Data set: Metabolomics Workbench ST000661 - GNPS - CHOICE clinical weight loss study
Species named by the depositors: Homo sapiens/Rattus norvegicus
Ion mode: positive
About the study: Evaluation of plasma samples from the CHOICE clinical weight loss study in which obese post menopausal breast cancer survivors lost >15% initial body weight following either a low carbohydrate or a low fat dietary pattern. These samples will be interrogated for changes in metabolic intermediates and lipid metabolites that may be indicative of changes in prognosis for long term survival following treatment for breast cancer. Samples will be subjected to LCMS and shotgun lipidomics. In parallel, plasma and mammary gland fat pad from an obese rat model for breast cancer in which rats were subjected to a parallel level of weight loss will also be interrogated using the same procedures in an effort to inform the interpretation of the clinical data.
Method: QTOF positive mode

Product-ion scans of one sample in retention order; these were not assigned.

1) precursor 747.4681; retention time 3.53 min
productMz <- c(184.071, 195.036, 276.100, 294.102, 400.151, 506.190, 553.423, 562.255, 618.319, 658.439, 674.380, 687.374, 687.385, 730.430, 747.466)
int <- c(5, 6, 10, 3, 3, 22, 4, 25, 79, 6, 13, 7, 11, 10, 100)

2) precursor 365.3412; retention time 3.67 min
productMz <- c(67.057, 81.071, 81.076, 84.082, 98.986, 109.104, 116.972, 149.024, 161.133, 195.038, 222.088, 305.058, 323.170, 347.004)
int <- c(29, 3, 8, 15, 12, 100, 34, 4, 11, 29, 22, 5, 21, 6)

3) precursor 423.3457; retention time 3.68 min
productMz <- c(116.966, 149.023, 195.036, 215.001, 323.111, 323.130, 323.229, 423.345)
int <- c(2, 2, 12, 2, 1, 2, 2, 100)

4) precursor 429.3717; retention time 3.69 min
productMz <- c(116.964, 165.089, 193.019, 195.035, 235.066, 243.152, 295.195, 371.053, 429.369)
int <- c(6, 48, 26, 73, 41, 4, 18, 100, 65)

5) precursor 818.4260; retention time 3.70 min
productMz <- c(59.063, 59.070, 818.430)
int <- c(1, 2, 100)

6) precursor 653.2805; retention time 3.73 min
productMz <- c(329.096, 485.099, 541.149, 541.178, 597.219, 653.288)
int <- c(2, 14, 18, 4, 40, 100)

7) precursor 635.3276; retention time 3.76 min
productMz <- c(163.124, 219.172, 440.976, 523.204, 579.264, 579.294, 635.328)
int <- c(6, 10, 11, 17, 43, 3, 100)

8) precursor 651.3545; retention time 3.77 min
productMz <- c(165.034, 195.039, 353.186, 353.198, 595.297, 651.358)
int <- c(10, 24, 10, 11, 9, 100)

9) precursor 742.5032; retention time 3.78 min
productMz <- c(184.074, 742.503)
int <- c(47, 100)

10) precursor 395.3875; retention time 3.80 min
productMz <- c(55.058, 69.075, 71.086, 81.074, 98.941, 116.969, 123.117, 135.117, 140.987, 146.873, 149.023, 151.149, 158.999, 167.140, 195.037, 201.045, 219.054, 232.985, 233.984, 293.005, 294.009, 334.972, 335.002, 335.045, 359.367, 377.342, 377.381, 395.386)
int <- c(4, 4, 3, 2, 9, 3, 4, 2, 15, 4, 2, 3, 5, 2, 11, 100, 3, 6, 5, 4, 3, 4, 2, 5, 2, 2, 7, 38)

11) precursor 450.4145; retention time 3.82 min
productMz <- c(195.036, 256.172, 347.321, 415.359)
int <- c(34, 62, 100, 10)

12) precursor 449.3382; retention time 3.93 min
productMz <- c(58.896, 59.062, 59.066, 59.069, 59.077, 114.956, 116.970, 170.913, 195.035, 214.953, 244.823, 255.003, 255.094, 262.835, 328.919, 330.930, 346.932, 372.981, 388.978, 393.083, 431.002, 431.024)
int <- c(4, 16, 3, 4, 6, 5, 57, 6, 39, 11, 15, 85, 12, 18, 18, 33, 38, 51, 100, 19, 15, 73)

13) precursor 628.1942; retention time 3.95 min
productMz <- c(73.050, 149.045, 167.056, 207.034, 223.065, 225.039, 241.073, 266.999, 281.051, 285.006, 297.084, 341.019, 355.072, 371.101, 389.107, 429.086, 429.121, 445.121, 577.132, 593.161, 611.191, 628.189)
int <- c(4, 2, 2, 6, 23, 3, 5, 23, 16, 7, 5, 20, 79, 100, 6, 13, 3, 31, 2, 15, 15, 74)

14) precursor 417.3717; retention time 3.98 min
productMz <- c(57.072, 93.076, 147.019, 161.134, 189.164, 195.031, 223.027, 267.997, 296.995, 312.960, 333.292, 355.064, 417.370)
int <- c(2, 4, 1, 6, 2, 12, 5, 4, 13, 6, 8, 6, 100)

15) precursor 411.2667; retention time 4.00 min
productMz <- c(149.023, 175.015, 217.018, 231.077, 355.204, 355.228, 411.264)
int <- c(1, 11, 100, 7, 9, 3, 19)

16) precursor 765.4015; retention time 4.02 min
productMz <- c(378.185, 486.118, 542.195, 542.216, 581.000, 748.370, 748.393, 765.395)
int <- c(10, 7, 11, 23, 12, 100, 9, 36)

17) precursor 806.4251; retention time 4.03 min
productMz <- c(59.068, 184.077, 612.179, 748.362, 806.422)
int <- c(6, 7, 5, 4, 100)

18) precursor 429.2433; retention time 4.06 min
productMz <- c(116.966, 116.977, 157.000, 193.020, 195.033, 235.064, 268.949, 329.013, 371.053, 412.263, 429.242)
int <- c(15, 3, 2, 4, 21, 35, 12, 14, 100, 9, 21)

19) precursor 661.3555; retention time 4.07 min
productMz <- c(116.969, 195.035, 195.061, 659.283, 661.358)
int <- c(13, 100, 2, 2, 75)

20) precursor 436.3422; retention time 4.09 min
productMz <- c(116.973, 149.024, 167.029, 195.031, 232.979, 391.280, 436.349)
int <- c(4, 41, 32, 8, 23, 15, 100)

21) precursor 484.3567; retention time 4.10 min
productMz <- c(69.075, 125.136, 175.016, 231.077, 355.204, 411.266, 484.350)
int <- c(1, 9, 32, 39, 91, 100, 19)

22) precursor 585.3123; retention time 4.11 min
productMz <- c(116.969, 134.977, 152.994, 194.988, 195.036, 195.061, 371.063, 524.978, 585.319)
int <- c(11, 2, 3, 1, 100, 1, 2, 6, 20)

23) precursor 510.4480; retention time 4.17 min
productMz <- c(85.029, 510.453)
int <- c(4, 100)

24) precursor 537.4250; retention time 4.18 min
productMz <- c(59.061, 59.067, 116.969, 195.039, 195.049, 238.997, 239.006, 337.198, 477.331, 504.099, 519.253, 537.430)
int <- c(8, 32, 19, 25, 10, 4, 12, 9, 60, 17, 23, 100)

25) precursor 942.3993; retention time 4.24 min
productMz <- c(116.967, 134.976, 195.036, 748.332, 748.377, 942.401)
int <- c(5, 5, 54, 2, 16, 100)

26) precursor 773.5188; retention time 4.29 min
productMz <- c(184.073, 190.156, 195.036, 217.018, 219.172, 385.209, 579.457, 625.275, 653.393, 713.245, 713.298, 713.377, 713.419, 773.523)
int <- c(8, 1, 8, 4, 1, 2, 27, 4, 4, 9, 3, 1, 3, 100)

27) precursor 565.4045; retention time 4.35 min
productMz <- c(116.969, 195.036, 268.949, 283.204, 295.000, 310.996, 329.007, 349.262, 353.043, 361.253, 369.880, 371.054, 427.298, 565.403)
int <- c(3, 25, 3, 1, 1, 6, 15, 1, 2, 2, 1, 100, 1, 16)

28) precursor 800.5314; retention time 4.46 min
productMz <- c(59.064, 59.072, 125.005, 162.947, 184.074, 185.073, 217.022, 219.175, 416.183, 475.255, 588.064, 606.082, 606.446, 695.523, 696.384, 696.421, 696.503, 697.508, 715.430, 725.505, 740.410, 782.079, 782.166, 782.564, 782.616, 797.984)
int <- c(6, 1, 1, 1, 21, 2, 1, 5, 5, 11, 3, 2, 16, 3, 3, 3, 3, 3, 1, 5, 6, 2, 2, 100, 2, 3)

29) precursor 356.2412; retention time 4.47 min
productMz <- c(118.917, 162.947, 175.150, 222.018, 242.132, 253.154, 262.255, 314.986, 338.003, 339.182, 339.349, 347.232, 356.243)
int <- c(2, 21, 2, 6, 1, 3, 18, 8, 5, 3, 32, 17, 100)

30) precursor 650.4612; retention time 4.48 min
productMz <- c(125.024, 166.050, 184.068, 202.069, 220.082, 301.115, 340.013, 473.325, 648.409, 650.468)
int <- c(2, 2, 54, 6, 51, 2, 3, 5, 6, 100)

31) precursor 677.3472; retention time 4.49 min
productMz <- c(59.066, 184.081, 186.082, 579.536, 616.176, 617.174, 617.192, 659.121, 677.341)
int <- c(13, 3, 2, 1, 2, 16, 12, 5, 100)

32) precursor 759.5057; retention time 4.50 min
productMz <- c(184.072, 185.079, 201.044, 219.175, 359.267, 371.054, 565.075, 565.091, 565.465, 683.599, 699.365, 700.416, 718.474, 741.540, 759.511)
int <- c(100, 17, 9, 44, 5, 37, 10, 27, 16, 10, 7, 10, 7, 31, 45)

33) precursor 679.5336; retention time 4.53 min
productMz <- c(59.065, 195.038, 466.462, 472.464, 490.459, 495.464, 496.475, 619.287, 619.388, 619.423, 620.461, 621.433, 623.338, 661.470, 679.538)
int <- c(1, 1, 7, 1, 1, 1, 11, 5, 6, 3, 26, 1, 1, 1, 100)

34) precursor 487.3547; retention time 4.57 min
productMz <- c(59.065, 116.968, 133.100, 135.122, 146.876, 147.025, 148.888, 148.897, 159.020, 159.119, 175.146, 217.018, 232.983, 232.998, 248.855, 293.218, 324.908, 349.248, 427.014, 427.252, 428.010, 445.016, 469.342, 487.356)
int <- c(2, 3, 8, 3, 6, 10, 2, 3, 2, 4, 4, 5, 17, 3, 2, 3, 35, 7, 100, 23, 6, 16, 12, 25)

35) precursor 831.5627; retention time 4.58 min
productMz <- c(86.101, 184.074, 185.078, 195.035, 219.174, 219.187, 231.173, 265.145, 460.146, 572.283, 618.997, 619.398, 625.386, 771.444, 795.466, 813.434, 813.515, 813.537, 831.554)
int <- c(3, 13, 4, 10, 8, 1, 12, 4, 3, 2, 3, 2, 3, 4, 3, 3, 3, 3, 100)

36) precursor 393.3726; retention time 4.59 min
productMz <- c(55.058, 67.057, 69.074, 71.088, 81.074, 109.102, 115.079, 116.969, 149.023, 151.030, 167.029, 195.034, 217.013, 232.976, 267.264, 310.977, 376.268, 393.371)
int <- c(1, 11, 4, 4, 12, 78, 6, 14, 100, 4, 13, 3, 7, 16, 2, 3, 20, 68)

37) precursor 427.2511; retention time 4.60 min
productMz <- c(146.873, 147.017, 147.114, 147.134, 159.081, 164.981, 179.002, 195.000, 232.983, 261.079, 427.255)
int <- c(9, 7, 17, 9, 5, 9, 17, 5, 13, 12, 100)

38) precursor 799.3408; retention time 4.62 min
productMz <- c(116.973, 152.989, 195.035, 217.017, 393.040, 400.852, 409.772, 411.047, 545.002, 587.012, 587.054, 605.072, 605.314, 702.043, 702.067, 780.552, 781.082, 781.537, 799.341)
int <- c(2, 1, 17, 69, 5, 1, 1, 100, 2, 2, 39, 44, 12, 6, 5, 3, 12, 5, 23)

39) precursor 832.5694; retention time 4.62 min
productMz <- c(59.063, 163.113, 164.118, 184.071, 184.081, 195.036, 262.252, 355.071, 355.082, 401.174, 490.459, 508.475, 679.459, 703.369, 703.392, 759.433, 814.573, 832.564)
int <- c(3, 10, 6, 23, 7, 22, 9, 16, 4, 7, 16, 8, 20, 15, 15, 12, 48, 100)

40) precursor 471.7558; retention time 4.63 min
productMz <- c(88.076, 227.195, 228.198, 270.242, 270.275, 271.245, 271.268, 289.259)
int <- c(5, 12, 5, 100, 9, 93, 6, 15)

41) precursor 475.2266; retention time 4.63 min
productMz <- c(57.072, 117.015, 147.022, 147.115, 148.024, 210.991, 333.084, 363.098, 414.951, 418.164, 419.165, 419.274, 475.220)
int <- c(3, 5, 4, 10, 4, 2, 8, 6, 28, 31, 100, 5, 67)

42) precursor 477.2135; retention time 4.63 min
productMz <- c(57.075, 147.018, 147.118, 159.083, 193.038, 197.141, 205.043, 215.143, 223.050, 241.062, 243.177, 271.203, 279.114, 281.131, 283.155, 287.038, 305.034, 305.074, 335.177, 343.084, 361.096, 417.158)
int <- c(4, 2, 3, 3, 1, 1, 2, 7, 14, 2, 3, 12, 29, 2, 6, 1, 12, 2, 49, 4, 39, 100)

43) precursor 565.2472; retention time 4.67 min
productMz <- c(57.074, 141.070, 143.087, 147.021, 159.080, 175.017, 193.041, 195.036, 205.042, 213.162, 215.143, 223.052, 241.062, 243.177, 271.206, 279.114, 297.125, 311.000, 321.029, 329.009, 335.177, 371.055, 377.084, 397.057, 453.122, 509.184, 565.247)
int <- c(1, 1, 2, 1, 2, 1, 1, 5, 2, 1, 5, 21, 3, 1, 6, 14, 2, 1, 1, 2, 10, 18, 1, 5, 19, 62, 100)

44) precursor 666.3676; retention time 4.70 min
productMz <- c(223.052, 271.205, 279.115, 335.177, 433.156, 453.123, 509.185, 565.246, 621.310, 666.368)
int <- c(2, 2, 3, 2, 3, 4, 13, 10, 100, 93)

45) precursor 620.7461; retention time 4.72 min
productMz <- c(184.073, 193.042, 197.128, 205.045, 215.144, 223.053, 224.058, 231.078, 239.047, 241.064, 241.195, 243.171, 271.209, 279.116, 297.122, 321.028, 335.174, 377.088, 397.056, 433.153, 453.119, 454.126, 509.185, 509.225, 565.249, 565.279, 566.250, 602.477)
int <- c(3, 2, 2, 2, 10, 17, 2, 2, 2, 5, 5, 3, 18, 18, 5, 4, 22, 3, 8, 11, 43, 3, 100, 2, 83, 4, 2, 4)

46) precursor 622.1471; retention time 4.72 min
productMz <- c(147.118, 205.041, 215.142, 216.147, 223.053, 224.056, 241.062, 244.998, 271.206, 272.209, 279.115, 280.118, 297.126, 321.028, 335.177, 336.180, 377.093, 397.058, 398.065, 433.154, 434.158, 453.122, 454.126, 509.185, 510.188, 565.247, 566.251, 620.356)
int <- c(4, 4, 8, 3, 36, 10, 5, 3, 16, 12, 28, 13, 4, 4, 22, 16, 4, 9, 5, 15, 8, 37, 26, 82, 100, 47, 77, 3)

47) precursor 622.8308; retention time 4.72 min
productMz <- c(147.117, 205.041, 215.143, 216.146, 223.052, 224.054, 241.062, 244.997, 271.206, 272.209, 279.114, 280.117, 321.030, 335.176, 336.180, 377.090, 378.096, 397.060, 398.062, 433.154, 434.158, 453.122, 454.125, 509.186, 510.188, 565.248, 566.250, 620.349)
int <- c(3, 3, 5, 4, 25, 12, 4, 3, 8, 10, 16, 13, 3, 11, 16, 3, 3, 5, 6, 8, 11, 16, 29, 34, 100, 11, 63, 5)

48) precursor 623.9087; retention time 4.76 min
productMz <- c(175.014, 215.145, 223.051, 224.057, 225.061, 241.060, 271.205, 272.210, 273.216, 279.114, 280.118, 281.123, 335.182, 336.183, 337.185, 399.086, 434.156, 435.171, 454.130, 455.126, 510.190, 511.189, 512.182, 566.241, 566.258, 567.256, 568.236, 622.311)
int <- c(7, 7, 17, 18, 9, 5, 10, 7, 7, 11, 6, 9, 6, 13, 10, 9, 7, 13, 17, 44, 53, 100, 6, 9, 15, 67, 6, 5)

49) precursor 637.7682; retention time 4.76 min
productMz <- c(223.055, 271.206, 279.123, 335.175, 335.188, 453.120, 509.190, 525.173, 565.247, 621.311, 621.360)
int <- c(3, 3, 3, 4, 1, 6, 25, 5, 19, 100, 2)

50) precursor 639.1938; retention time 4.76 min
productMz <- c(215.144, 223.053, 243.173, 271.206, 272.210, 279.114, 280.118, 335.175, 336.178, 397.055, 398.068, 453.124, 454.126, 509.185, 510.187, 565.249, 566.252, 620.327, 621.310, 622.313)
int <- c(2, 5, 1, 3, 1, 4, 2, 4, 2, 2, 1, 6, 3, 24, 16, 14, 17, 1, 66, 100)

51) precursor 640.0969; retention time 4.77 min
productMz <- c(223.051, 224.055, 271.208, 272.207, 279.114, 280.122, 335.173, 336.179, 398.073, 453.129, 454.122, 509.185, 510.188, 511.190, 565.253, 566.250, 567.263, 621.315, 622.311, 623.315)
int <- c(3, 2, 2, 3, 1, 2, 2, 5, 1, 2, 4, 7, 16, 3, 1, 17, 3, 2, 100, 45)
